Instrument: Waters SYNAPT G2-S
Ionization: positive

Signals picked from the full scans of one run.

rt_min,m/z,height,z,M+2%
0.38,245.0794,1.1e4,-,-
0.38,357.2090,1.1e4,-,-
0.38,310.1549,1.1e4,-,-
0.38,426.2306,1.1e4,-,-
0.38,799.6049,1.1e4,1,-
0.38,492.1412,1.0e4,-,-
0.38,373.2609,9.9e3,-,-
0.38,403.1786,9.9e3,-,-
0.38,557.1704,9.8e3,-,-
0.38,100.9576,9.5e3,-,-
0.38,457.0974,9.5e3,-,-
0.38,336.1709,9.2e3,-,-
0.38,695.4919,9.2e3,-,-
0.38,201.8657,9.0e3,-,-
0.38,366.2095,9.0e3,-,-
0.38,202.8733,9.0e3,-,-
0.38,250.8596,9.0e3,-,-
0.38,307.1362,8.6e3,-,-
0.38,612.5566,8.5e3,-,-
0.38,130.9666,8.1e3,-,-
0.38,505.2810,8.1e3,-,-
0.38,485.1288,8.1e3,-,-
0.38,411.2418,8.0e3,-,-
0.38,356.1918,7.9e3,-,-
0.38,487.2720,7.9e3,-,-
0.38,626.5719,7.8e3,-,-
0.38,125.9851,7.8e3,-,-
0.38,460.2724,7.8e3,-,-
0.38,282.8844,7.7e3,-,-
0.38,737.2298,7.6e3,-,-
0.38,146.9749,7.6e3,-,-
0.38,529.1391,7.6e3,-,-
0.38,277.1803,7.6e3,-,-
0.38,114.9573,7.3e3,-,-
0.38,281.9126,7.3e3,-,-
0.38,477.2505,7.2e3,-,-
0.38,391.1415,7.2e3,-,-
0.38,383.2112,7.2e3,-,-
0.38,515.1635,7.0e3,-,-
0.38,143.9958,6.9e3,-,-
0.38,172.8630,6.9e3,-,-
0.38,473.3211,6.8e3,-,-
0.38,655.4575,6.7e3,-,-
0.38,281.1207,6.7e3,-,-
0.38,364.8350,6.7e3,-,-
0.38,323.0223,6.7e3,-,-
0.38,599.3237,6.4e3,-,-
0.38,771.5767,6.4e3,-,-
0.38,494.5663,6.4e3,-,-
0.38,571.2932,6.2e3,-,-
0.38,654.6022,6.2e3,-,-
0.38,469.1311,5.9e3,-,-
0.38,236.8788,5.8e3,-,-
0.38,549.1399,5.8e3,-,-
0.38,576.1673,5.7e3,-,-
0.38,652.5866,5.6e3,-,-
0.38,693.4749,5.5e3,-,-
0.38,265.9028,5.5e3,-,-
0.38,772.5806,5.5e3,-,-
0.38,654.3329,5.3e3,-,-
0.38,327.2211,5.3e3,-,-
0.38,639.4307,5.3e3,-,-
0.38,327.2900,5.2e3,-,-
0.38,249.8866,5.2e3,-,-
0.38,422.1446,5.1e3,-,-
0.38,257.2481,5.1e3,-,-
0.38,250.8941,5.1e3,-,-
0.38,752.0736,4.8e3,-,-
0.38,266.8744,4.8e3,-,-
0.38,272.2955,4.7e3,-,-
0.38,494.1411,4.7e3,-,-
0.38,680.6176,4.5e3,-,-
0.38,548.6134,4.4e3,-,-
0.38,350.1987,4.3e3,-,-
0.38,277.8817,4.2e3,-,-
0.38,421.3271,4.2e3,-,-
0.38,74.9535,4.2e3,-,-
0.40,438.2210,6.3e5,1,8
0.40,341.3055,2.7e5,1,3
0.40,107.0499,2.6e4,-,-
0.40,119.0864,2.2e4,-,-
0.40,267.2689,2.2e4,-,-
0.40,310.2383,1.9e4,1,-
0.40,637.3050,1.8e4,1,-
0.40,239.2376,1.4e4,-,-
0.40,454.2618,1.2e4,-,-
0.40,558.1595,1.2e4,-,-
0.40,288.2904,1.2e4,-,-
0.40,139.9888,1.2e4,-,-
0.40,551.4119,1.1e4,2,-
0.40,543.1932,1.1e4,-,-
0.40,696.5076,1.1e4,-,-
0.40,530.1280,9.5e3,-,-
0.40,291.1959,9.2e3,-,-
0.40,292.2032,9.0e3,-,-
0.40,387.2770,8.8e3,-,-
0.40,111.9692,8.7e3,-,-
0.40,347.1862,8.6e3,-,-
0.40,285.2431,8.5e3,-,-
0.40,71.0861,6.4e3,-,-
0.40,236.8346,6.2e3,-,-
0.40,400.2202,6.0e3,-,-
0.40,451.2108,5.9e3,-,-
0.40,397.2034,5.9e3,-,-
0.40,565.3506,5.8e3,-,-
0.40,135.0813,5.8e3,-,-
0.40,95.0863,5.4e3,-,-
0.40,316.3215,5.2e3,-,-
0.40,85.1018,5.1e3,-,-
0.40,412.1693,5.0e3,-,-
0.40,139.9641,5.0e3,-,-
0.40,95.9741,5.0e3,-,-
0.40,123.1176,4.2e3,-,-
0.40,97.1019,4.0e3,-,-
0.41,313.2743,1.9e5,1,3
0.41,415.2124,1.3e5,1,6
0.41,315.1937,8.3e4,1,-
0.41,437.1943,6.7e4,1,-
0.41,453.1677,4.2e4,1,17
0.41,299.2950,3.5e4,1,-
0.41,271.2638,2.7e4,1,-
0.41,430.2031,2.2e4,-,-
0.41,149.0606,1.7e4,-,-
0.41,237.1493,1.4e4,-,-
0.41,331.1681,1.3e4,-,-
0.41,191.1438,1.2e4,-,-
0.41,181.0868,1.0e4,-,-
0.41,449.2121,9.8e3,-,-
0.41,445.2259,9.8e3,-,-
0.41,431.2455,9.1e3,-,-
0.41,377.1642,9.0e3,-,-
0.41,475.2356,8.9e3,-,-
0.41,358.2437,7.7e3,-,-
0.41,403.2148,6.8e3,-,-
0.41,502.2802,5.6e3,-,-
0.41,613.4120,5.3e3,-,-
0.41,371.2269,5.1e3,-,-
0.41,476.2374,4.9e3,-,-
0.41,293.2096,4.6e3,-,-
0.41,412.2259,4.5e3,-,-
0.41,331.1887,4.4e3,-,-
0.43,432.2411,7.0e3,-,-
0.43,421.1807,6.8e3,-,-
0.43,325.2359,5.7e3,-,-
0.43,461.2770,5.5e3,-,-
0.43,852.4257,5.2e3,-,-
0.43,163.1126,4.9e3,-,-
0.43,433.2456,4.8e3,-,-
0.43,481.2222,4.8e3,-,-
0.43,742.5032,4.8e3,-,-
0.45,415.2375,3.4e4,1,-
0.45,423.1793,4.3e3,-,-
0.45,488.3005,4.1e3,-,-
0.45,395.2773,3.5e3,-,-
0.47,353.2668,1.9e5,1,5
0.47,711.5737,9.4e3,1,-
0.47,364.2739,8.4e3,-,-
0.47,370.2428,3.5e3,-,-
0.48,443.2679,3.8e4,1,-
0.48,331.2849,2.1e4,1,-
0.52,790.4789,6.0e3,-,-
0.54,359.3159,5.5e4,1,5
0.54,369.2392,1.6e4,-,-
0.54,739.6051,9.9e3,1,-
0.54,791.4795,5.7e3,-,-
0.54,249.2583,3.3e3,-,-
0.55,381.2978,3.1e5,1,4
0.55,476.1767,1.9e4,1,18
0.55,285.2798,9.9e3,-,-
0.55,462.2051,7.1e3,-,-
0.55,367.2822,5.9e3,-,-
0.55,384.2187,2.6e3,-,-
0.57,460.2027,7.2e4,-,-
0.57,378.2891,6.6e3,-,-
0.57,411.2854,3.5e3,-,-
0.59,397.2711,3.6e4,1,-
0.59,818.5105,1.1e4,1,-
0.59,659.2871,6.5e3,-,-
0.59,897.4155,4.3e3,1,-
0.59,559.2757,3.5e3,-,-
0.60,487.2946,3.9e3,-,-
0.60,593.4243,3.5e3,-,-
0.60,175.1507,2.8e3,-,-
0.62,461.2054,2.4e4,-,-
0.62,878.5109,5.6e3,-,-
0.62,428.2880,3.2e3,-,-
0.62,719.4184,2.6e3,-,-
0.64,429.1872,2.7e3,-,-
0.67,236.8344,2.5e3,-,-
0.69,421.3249,3.2e3,-,-
0.69,351.1812,2.5e3,-,-
0.69,343.2225,2.4e3,-,-
0.69,1078.8190,2.4e3,-,-
0.71,396.1708,2.5e3,-,-
0.72,342.1850,3.2e3,-,-
0.72,284.1540,2.7e3,-,-
0.72,395.2768,2.5e3,-,-
0.72,363.3109,2.2e3,-,-
0.74,399.3578,3.0e3,-,-
0.74,258.2443,2.7e3,-,-
